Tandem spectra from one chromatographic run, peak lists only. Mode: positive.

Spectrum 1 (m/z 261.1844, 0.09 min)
261.1847 100
205.1244 11
163.1133 5
149.0622 5
149.0237 46
133.8242 5

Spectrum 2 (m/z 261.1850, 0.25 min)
261.1845 100
209.9693 5
205.1234 11
149.0233 38

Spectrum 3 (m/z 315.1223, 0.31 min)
150.0633 14
149.0596 100
105.0350 20

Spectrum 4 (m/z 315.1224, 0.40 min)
150.0632 13
149.0596 100
105.0349 19

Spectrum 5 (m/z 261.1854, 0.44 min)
261.1849 100
149.0253 27
147.1750 5
141.8420 5
128.0074 5
108.9813 4

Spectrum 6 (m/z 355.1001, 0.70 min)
355.0992 100
339.1216 4
277.1027 15
268.0731 3
233.0730 3
224.1063 11
224.0808 10
194.0847 10
193.0498 13
192.0391 20
191.0611 3
184.0765 4
176.0729 11
167.0730 11
137.0608 3
130.0511 3
127.0409 3
97.0292 5
95.0504 3
87.0451 3
86.0974 3
85.0294 4

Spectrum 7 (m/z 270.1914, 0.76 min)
253.1100 10
249.0420 30
247.0263 64
239.0925 17
231.0315 81
229.0516 25
229.0160 40
227.0030 14
213.0208 22
201.9826 19
201.0209 26
200.0132 17
189.0096 11
183.9715 10
175.0965 100
167.0701 33
97.0298 10
95.0506 10
90.9491 11
87.0446 52
84.0457 11
81.0712 11

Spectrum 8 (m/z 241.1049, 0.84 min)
241.1044 100
224.0917 6
223.1358 5
223.0952 10
200.0947 9
195.1223 14
183.0659 5
181.0883 5
181.0497 6
167.0696 6
165.0930 6
151.0776 5
135.0821 8
123.0808 7
109.0663 9
107.0871 5
99.0444 10
97.0653 6
95.0869 5
95.0496 13
89.0611 8
84.9611 6

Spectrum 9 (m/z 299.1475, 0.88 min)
299.1514 100
283.1676 5
281.1498 5
276.0027 8
255.0576 6
252.9860 7
241.1081 4
216.0502 6
215.0569 19
203.0238 4
191.0249 7
187.1101 6
187.0301 5
181.0525 6
178.0886 5
167.0725 9
137.0247 5
116.0721 6
109.0665 6
99.0445 10
95.0503 6
87.0455 7

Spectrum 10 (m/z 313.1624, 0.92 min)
313.1671 47
297.1341 3
267.0536 4
217.0778 6
215.0598 4
203.0253 5
199.0657 3
151.0407 6
149.0596 100
105.0338 16
95.0502 4

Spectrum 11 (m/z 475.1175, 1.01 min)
475.1196 100
340.0967 3
332.0753 4
315.1142 9
297.1589 6
297.1047 6
217.0784 12
199.0661 6
143.1084 3
127.0405 4
125.0973 6
97.0300 3
85.0298 3

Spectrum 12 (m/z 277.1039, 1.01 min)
277.1038 100
259.1146 10
241.1107 5
217.0767 4
207.0548 2
199.0663 5
180.0929 5
179.1094 5
171.0853 15
167.0724 4
163.0978 3
149.0253 11
143.1077 4
125.0977 4
109.0663 5
107.0870 4
105.0713 2
99.0450 4
97.0298 5
95.0506 5
85.0296 4
81.0711 2

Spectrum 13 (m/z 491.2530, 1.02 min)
331.1425 28
314.1351 14
313.1318 95
295.1266 8
235.0887 11
229.0780 3
218.0813 9
217.0747 100
200.0704 6
199.0640 51
169.0520 9

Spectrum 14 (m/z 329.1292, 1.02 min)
329.1323 38
313.1316 36
312.1259 7
311.1161 36
235.0853 12
217.1218 7
217.0746 100
215.0378 9
205.0843 8
205.0382 52
199.0639 56
189.0459 6
187.0277 47
179.0338 10
169.0496 10
169.0196 8
151.0409 7
143.1084 6
125.0964 15
123.0451 5
116.0721 8
85.0299 6

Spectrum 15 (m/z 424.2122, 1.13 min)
329.1420 4
312.1368 7
311.1274 46
234.0686 21
217.0609 10
216.0542 100
198.0466 15
184.0746 3
84.9611 7

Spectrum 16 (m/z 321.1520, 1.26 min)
321.1520 65
304.1448 16
303.1411 100
303.1081 4
280.1750 13
241.1477 3
206.0921 12
123.0822 5
99.0456 3
87.0454 6
86.0614 6

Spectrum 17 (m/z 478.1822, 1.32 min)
411.1086 3
369.7069 3
303.0857 35
253.2055 4
236.1427 3
176.1029 100
159.0763 98
151.0408 17
146.0483 3
126.9782 3
123.0449 5
115.0882 3
113.0722 7
108.1412 3

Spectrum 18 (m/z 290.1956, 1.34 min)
260.1190 8
259.1150 100
259.0896 5
209.1203 6
165.0567 4
151.0752 12
151.0408 4
147.0461 4
139.0408 22
123.0457 11
109.0665 5
99.0454 3

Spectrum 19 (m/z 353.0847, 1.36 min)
353.0841 100
309.1014 8
245.0820 3
230.1417 4
221.0582 2
182.0827 4
171.1149 18
166.0864 3
165.0565 8
161.0935 3
144.1229 8
143.1178 61
143.0828 3
136.0771 10
123.0449 3
120.0820 4
116.0717 3
104.1085 3
95.0502 3
95.0137 2

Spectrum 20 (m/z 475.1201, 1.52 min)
475.1208 100
344.0838 3
334.7875 2
323.2755 1
319.8303 2
306.9920 2
296.0835 2
261.0431 1
257.0733 2
215.1290 3
182.0269 21
176.1030 10
159.0786 12
158.1108 2
151.0412 2
129.1041 2
123.0451 3
111.8443 1
86.0975 3
85.0296 1

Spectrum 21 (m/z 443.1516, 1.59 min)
443.1516 100
427.1686 3
426.1575 4
425.1476 16
413.1493 4
265.1477 11
261.0688 11
259.0832 5
257.0736 8
247.1339 5
243.0536 26
239.0621 4
217.0781 4
212.0401 3
206.0546 9
199.0670 4
185.0450 5
184.0736 6
183.1022 6
181.0518 4
139.0406 4
123.0454 4

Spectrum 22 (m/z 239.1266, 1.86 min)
239.1257 100
223.1325 12
221.1166 21
193.1253 14
181.0857 14
179.1064 28
165.0908 16
163.1116 16
163.0752 18
161.0960 14
153.0929 12
135.0804 21
133.1013 12
125.0599 23
123.0806 25
111.0807 29
109.0651 23
107.0858 21
99.0444 34
97.0653 17
95.0859 12
95.0506 29

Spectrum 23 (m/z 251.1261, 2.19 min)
251.1252 100
235.1363 4
233.1165 5
193.0873 5
175.1116 8
159.0801 5
149.0980 5
145.1010 5
135.0805 5
133.1013 4
123.0805 8
121.0649 5
109.0663 9
107.0858 6
107.0506 7
105.0701 5
99.0444 8
95.0859 5
95.0495 7
93.0702 5
85.0653 7
85.0289 5

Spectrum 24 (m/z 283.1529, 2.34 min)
283.1511 100
265.1423 43
247.1324 26
225.1106 27
207.1013 22
205.1220 17
189.0908 14
183.1016 23
165.0909 23
153.0908 35
139.0753 22
125.0962 15
125.0597 15
123.0805 19
111.0806 14
109.0650 29
107.0858 15
99.0444 52
97.0651 16
95.0859 16
95.0495 74
93.0703 18

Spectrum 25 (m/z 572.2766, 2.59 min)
375.1798 4
357.1699 4
343.1018 5
329.1264 6
325.0915 6
301.1320 4
283.1215 4
221.1172 16
199.0600 7
195.1019 4
194.0892 5
193.0858 38
182.0529 12
181.0494 100
178.0943 6
177.0909 50
167.0701 17
163.0752 9
155.0701 4
137.0597 13

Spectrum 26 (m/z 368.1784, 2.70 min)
351.1224 4
338.1138 3
315.0858 15
300.0983 3
269.0804 3
237.1424 15
236.1391 100
219.1318 7
218.1286 42
148.0504 6
109.0651 3
99.0444 4

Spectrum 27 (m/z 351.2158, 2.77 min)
351.2202 100
333.2112 24
315.2001 14
293.1729 25
236.1389 28
218.1287 17
209.1167 19
195.1013 16
183.1016 17
167.1065 17
165.0910 14
153.0909 17
149.0958 19
135.0804 18
125.0961 21
123.0805 21
111.0806 14
109.0650 20
107.0859 21
99.0444 33
95.0859 16
93.0703 15

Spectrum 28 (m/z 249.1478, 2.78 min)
249.1510 100
233.1532 26
231.1373 29
191.1059 34
189.1272 33
187.0753 23
169.1222 22
163.1115 22
159.0803 30
149.0959 24
145.1010 27
135.0804 23
133.1011 29
131.0855 28
125.0963 29
123.0805 31
111.0806 23
109.0650 28
107.0858 27
99.0444 28
93.0703 29
85.0653 23

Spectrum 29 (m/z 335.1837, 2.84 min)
335.1823 100
317.1779 3
251.1254 5
207.1376 4
149.0979 2
135.0804 3
127.0755 3
125.0962 3
123.0806 5
121.1013 2
121.0649 3
119.0857 3
111.0807 3
109.0651 5
107.0858 3
99.0445 4
97.0652 3
95.0860 3
95.0496 3
93.0703 3
85.0654 3
81.0705 3

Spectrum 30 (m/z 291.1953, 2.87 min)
189.1270 52
163.1116 81
155.1065 56
149.0961 73
147.1166 62
139.0388 61
135.0804 62
133.1012 58
127.1118 99
127.0754 61
125.0961 98
123.0805 100
121.1013 54
119.0857 66
109.0650 87
107.0858 89
105.0701 52
99.0444 96
95.0859 79
93.0703 52
85.0653 60
81.0704 70

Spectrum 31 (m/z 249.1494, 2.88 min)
249.1513 100
233.1532 27
231.1376 32
191.1064 31
189.1273 33
173.0961 24
163.1116 47
145.1011 37
135.0822 23
133.1012 25
131.0872 26
123.0806 26
121.0649 23
119.0871 24
109.0663 35
107.0858 28
105.0702 25
99.0444 31
95.0860 22
95.0496 23
93.0704 24
81.0704 23

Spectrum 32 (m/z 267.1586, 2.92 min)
267.1613 100
251.1889 51
249.1519 63
249.1155 81
233.1533 44
231.1378 42
209.1170 79
204.1017 57
191.1065 49
150.0931 53
149.0961 42
145.1011 45
127.0755 40
125.0598 56
123.0806 56
119.0856 40
109.0650 48
107.0858 48
99.0444 82
97.0652 42
95.0495 40
89.0602 76

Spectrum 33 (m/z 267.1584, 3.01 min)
267.1568 100
249.1522 67
249.1158 29
231.1377 67
209.1170 43
191.1064 55
189.1272 42
173.0959 34
171.1166 41
167.1065 31
149.0961 28
145.1011 37
135.0805 31
131.0855 29
123.0806 35
121.1013 30
109.0650 43
107.0858 39
99.0444 63
95.0859 28
93.0703 31
81.0704 29

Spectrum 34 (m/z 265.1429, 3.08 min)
265.1418 100
249.1522 36
249.1158 31
247.1326 35
233.1146 25
231.1376 31
209.1168 27
205.1220 38
191.1091 26
149.0960 30
149.0232 37
145.1012 29
123.0805 35
121.0649 28
111.0807 28
109.0650 38
107.0858 27
101.0601 38
99.0444 63
95.0496 29
93.0703 31
85.0653 26

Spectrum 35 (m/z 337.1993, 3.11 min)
337.1977 100
165.0932 5
153.0909 8
149.0960 6
149.0235 5
137.0962 6
135.0805 7
133.1011 5
125.0961 9
123.0805 8
121.1014 5
119.0872 6
111.0807 7
109.0650 9
107.0858 7
99.0444 11
97.0652 5
95.0859 7
95.0496 8
93.0703 6
85.0653 4
81.0704 5

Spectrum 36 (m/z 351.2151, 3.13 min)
351.2204 100
333.2106 6
251.1252 5
183.1039 4
167.1064 4
165.0909 4
153.0908 5
149.0960 5
145.1012 4
135.0805 5
125.0962 5
123.0805 6
121.1028 4
111.0820 4
109.0650 9
107.0858 5
99.0444 8
95.0859 4
95.0495 4
93.0703 5
85.0662 4
81.0704 4

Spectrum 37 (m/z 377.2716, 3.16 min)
327.1221 50
181.0520 47
179.0700 55
178.0622 51
163.0751 45
151.0752 46
151.0388 100
145.1011 43
135.0804 49
133.1011 49
127.0770 50
125.0961 69
123.0805 51
121.1013 48
119.0857 44
109.1014 58
109.0650 67
107.0858 64
99.0444 72
95.0859 57
95.0506 44
93.0703 61

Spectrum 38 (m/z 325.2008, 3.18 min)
325.2038 100
289.1843 41
251.1616 49
163.0751 74
153.0909 44
149.0961 41
141.0909 75
137.0597 89
135.0805 51
133.0649 43
125.0977 79
123.0805 76
119.0857 46
109.0650 70
107.0858 64
99.0808 49
99.0444 100
97.0652 53
95.0859 55
95.0495 56
93.0703 52
81.0704 49

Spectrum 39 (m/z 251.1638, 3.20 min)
251.1669 100
233.1532 58
175.1116 82
173.1324 40
157.1009 41
151.1116 54
149.0960 43
147.1167 46
135.0804 52
133.1011 93
125.0962 63
123.0806 75
119.0857 44
113.0599 44
109.0650 67
107.0858 68
105.0702 71
99.0444 96
95.0859 60
93.0703 97
85.0653 95
81.0704 56

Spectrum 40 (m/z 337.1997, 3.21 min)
337.1978 100
319.1943 7
170.0573 8
169.0495 13
165.0908 8
153.0910 10
149.0961 7
137.0961 8
135.0805 9
133.1012 7
125.0962 11
123.0805 10
119.0858 8
111.0807 9
109.0650 12
107.0858 10
101.0612 12
99.0444 13
95.0859 10
95.0496 11
93.0703 9
81.0705 7

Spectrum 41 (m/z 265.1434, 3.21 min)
265.1465 100
249.1521 52
247.1324 49
231.1378 46
209.1168 47
205.1253 39
205.0888 52
173.0596 77
165.0910 62
161.0960 39
145.1011 46
135.0805 42
123.0806 49
121.1028 43
109.0651 57
107.0857 39
99.0444 85
98.9846 44
95.0859 41
95.0496 49
93.0703 52
85.0653 50

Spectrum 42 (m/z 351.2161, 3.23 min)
351.2140 100
333.2106 7
293.1719 6
193.1222 5
183.1016 8
167.1065 6
165.0907 6
153.0908 17
149.0959 7
135.0803 6
133.1011 5
127.0753 5
125.0961 8
123.0805 8
119.0857 5
111.0819 5
109.0650 13
107.0858 7
101.0600 6
99.0444 19
95.0859 7
93.0703 7

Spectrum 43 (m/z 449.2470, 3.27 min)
433.2631 4
169.0623 8
125.0961 3
123.0805 3
107.0494 3
99.0445 3
98.9846 100

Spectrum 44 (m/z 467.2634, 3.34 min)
467.2612 100
449.2519 13
409.2264 7
351.1788 10
265.1463 6
251.1252 7
183.1015 5
165.0902 6
149.0962 7
137.0978 5
133.1028 5
125.0977 10
123.0807 8
111.0820 5
109.0651 10
107.0858 8
99.0445 13
97.0653 5
95.0860 7
95.0496 8
93.0705 7
85.0654 6

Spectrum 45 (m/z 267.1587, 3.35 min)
267.1573 100
249.1522 82
231.1380 46
209.1170 65
191.1066 46
189.1271 43
167.1066 42
149.0960 43
149.0233 43
135.0804 55
123.0806 60
121.1013 57
111.0807 45
109.0650 64
107.0858 64
105.0702 47
99.0445 88
97.0652 46
95.0860 64
93.0703 58
85.0653 54
81.0704 54

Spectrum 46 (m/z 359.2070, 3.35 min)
359.2081 54
279.1949 54
209.1533 49
209.1172 71
181.0496 78
167.0703 100
155.1065 49
143.0703 95
135.0805 49
125.0962 97
125.0599 58
123.0805 52
111.0807 71
109.0651 69
107.0858 77
99.0444 96
97.0652 53
95.0859 51
95.0496 48
93.0703 50
83.0860 86
81.0704 49

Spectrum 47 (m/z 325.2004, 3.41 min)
325.2043 61
209.1567 54
155.1065 54
151.1117 55
149.0960 52
149.0253 72
137.0596 53
135.0804 54
133.1012 53
127.1118 74
127.0755 54
125.0962 76
123.0805 87
119.0857 53
109.0651 74
107.0871 74
99.0444 100
97.0652 56
95.0860 65
93.0704 56
83.0497 63
81.0705 57

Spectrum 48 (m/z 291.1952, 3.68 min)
273.1892 61
205.1254 52
163.1117 55
149.0960 86
147.1168 61
145.1011 58
135.0804 64
133.1012 55
127.1117 56
125.0977 100
123.0806 78
121.1013 60
119.0856 71
109.1014 60
109.0650 69
107.0858 90
105.0702 56
99.0444 65
95.0869 67
95.0495 53
93.0703 67
81.0704 66

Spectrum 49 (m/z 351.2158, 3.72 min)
351.2141 100
333.2054 33
315.1947 18
293.1739 16
209.1202 27
189.1273 19
183.1018 20
167.1066 18
149.0960 21
135.0804 14
125.0961 40
125.0599 15
123.0805 21
121.1028 14
119.0857 14
111.0820 15
109.0650 18
107.0858 22
101.0600 17
99.0444 40
95.0859 16
93.0703 15

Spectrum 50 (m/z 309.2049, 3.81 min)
309.2093 70
291.1944 96
273.1892 55
205.1221 52
167.0701 53
163.1116 46
151.1116 47
149.0960 64
133.1012 45
127.1118 60
125.0961 100
123.0805 89
121.1013 52
119.0856 49
109.1014 65
109.0650 53
107.0858 78
99.0808 61
99.0444 93
95.0859 61
93.0703 65
85.0653 48

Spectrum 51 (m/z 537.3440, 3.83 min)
537.3418 100
519.3329 5
184.0732 3
155.1066 3
151.0749 3
149.0979 4
143.1065 3
137.0596 5
133.1012 3
127.1117 3
127.0754 3
125.0962 7
123.0806 4
119.0871 3
109.1015 4
109.0651 5
107.0859 6
99.0454 4
97.0662 4
95.0859 3
95.0506 3
93.0713 3

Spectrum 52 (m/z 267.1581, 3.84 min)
267.1615 100
249.1522 33
231.1378 22
209.1169 37
149.1324 18
149.0960 24
147.1169 20
125.0962 24
123.0806 27
121.1013 27
119.0857 21
111.0807 24
109.1015 21
109.0650 26
107.0858 39
99.0444 32
97.0652 21
95.0860 29
95.0496 18
93.0703 29
85.0653 23
81.0704 27

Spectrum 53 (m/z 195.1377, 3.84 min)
195.1407 50
177.1272 28
159.1168 31
151.1116 34
149.1324 40
137.0960 23
137.0597 27
135.1168 55
133.1012 52
131.0856 22
121.1013 30
109.1014 22
109.0651 26
107.0858 53
107.0495 25
105.0701 22
97.0652 25
95.0859 46
93.0703 74
91.0547 37
81.0704 100
79.0548 36

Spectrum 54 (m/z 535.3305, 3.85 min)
535.3282 100
519.3366 3
517.3179 6
477.2852 6
419.2453 6
167.0699 4
149.0959 4
145.1012 3
137.0596 8
125.0961 7
123.0806 4
119.0859 4
109.1015 4
109.0651 5
107.0859 5
99.0445 5
97.0651 3
95.0859 4
95.0496 4
93.0701 4
85.0654 3
81.0704 4

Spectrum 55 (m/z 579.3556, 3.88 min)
579.3530 100
561.3604 8
521.3109 6
463.2663 7
437.2524 5
191.0706 5
184.0736 5
181.0497 5
167.0702 10
153.0910 5
151.0749 5
149.0961 6
137.0597 6
125.0962 9
123.0805 6
109.0652 8
107.0858 8
99.0445 7
95.0860 6
95.0496 6
93.0703 6
81.0704 5

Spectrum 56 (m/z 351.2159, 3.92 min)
351.2204 100
333.2112 14
209.1202 16
167.1066 13
165.0908 13
149.0981 16
135.0804 15
125.0977 21
123.0805 20
121.1013 16
119.0858 14
111.0820 17
109.1015 13
109.0651 20
107.0859 21
105.0702 13
99.0444 23
95.0859 19
95.0506 14
93.0703 20
85.0662 16
81.0705 15

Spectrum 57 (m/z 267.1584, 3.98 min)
267.1617 100
249.1522 46
231.1376 38
209.1174 49
205.1255 23
191.1064 28
167.1066 23
149.0960 28
125.0963 33
123.0806 27
121.1014 29
119.0856 26
111.0819 25
109.0650 32
109.0287 29
107.0857 36
99.0807 33
99.0444 47
95.0859 32
93.0703 34
85.0653 28
81.0705 31

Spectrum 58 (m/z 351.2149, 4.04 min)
351.2141 100
333.2111 13
149.0981 13
149.0252 11
135.0804 13
133.1013 13
127.1118 12
125.0962 17
123.0805 19
121.1027 12
119.0857 15
111.0807 12
109.1015 14
109.0651 18
107.0858 22
99.0455 21
97.0651 12
95.0860 21
95.0506 13
93.0703 18
85.0653 14
81.0704 14

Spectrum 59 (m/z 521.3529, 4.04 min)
521.3513 100
163.1120 6
153.0906 5
149.0961 7
143.1067 7
135.0805 6
133.1013 6
127.1121 5
125.0962 11
123.0807 6
121.1013 6
119.0857 5
109.1014 7
109.0651 7
107.0858 10
99.0444 6
97.0651 6
95.0859 7
95.0496 6
93.0704 6
83.0496 5
81.0705 6

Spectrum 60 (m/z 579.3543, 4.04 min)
579.3523 100
561.3540 6
521.3081 7
463.2664 8
437.2511 7
315.1207 8
227.1308 8
167.1059 5
163.1121 5
149.0960 7
125.0962 14
123.0820 7
111.0819 6
109.1015 8
109.0651 8
107.0858 9
99.0445 6
97.0663 5
95.0860 8
95.0506 7
93.0703 6
83.0497 6

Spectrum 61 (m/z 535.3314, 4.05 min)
535.3279 100
517.3205 6
477.2837 5
401.2168 5
335.1822 7
227.1275 4
163.1118 4
149.0960 5
137.0597 6
135.0804 4
125.0963 10
123.0805 6
121.1013 4
111.0807 5
109.1015 6
109.0649 6
107.0859 7
99.0445 5
97.0652 4
95.0859 6
95.0496 5
93.0702 5

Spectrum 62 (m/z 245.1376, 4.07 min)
241.0020 8
227.1308 16
190.1184 9
189.1120 81
171.1018 20
153.0910 11
135.0802 15
126.0996 7
125.0962 100
124.0870 48
121.1027 7
119.0856 7
115.0756 17
109.1014 14
107.0858 26
97.1016 76
97.0653 9
95.0860 9
93.0704 9
83.0861 26
81.0704 14
79.0548 10

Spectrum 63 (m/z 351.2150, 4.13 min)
351.2139 100
333.2104 5
167.1060 4
151.1117 4
149.0960 5
149.0231 6
127.1118 7
125.0962 7
123.0806 7
121.1014 5
119.0871 5
111.0807 5
109.1014 10
109.0651 6
107.0858 8
99.0808 4
99.0444 8
95.0860 8
95.0495 5
93.0702 7
85.0652 5
81.0704 7

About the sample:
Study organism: Bike
Acquired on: Q Exactive
Study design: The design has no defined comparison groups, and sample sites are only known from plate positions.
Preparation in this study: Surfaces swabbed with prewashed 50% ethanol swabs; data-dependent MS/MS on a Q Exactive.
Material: swab of bike, helmet or lock surface
Setting: bike and helmet surfaces
Extract: 50% ethanol swab
Dataset: Wide MS Course Human Habitat Group 1
MassIVE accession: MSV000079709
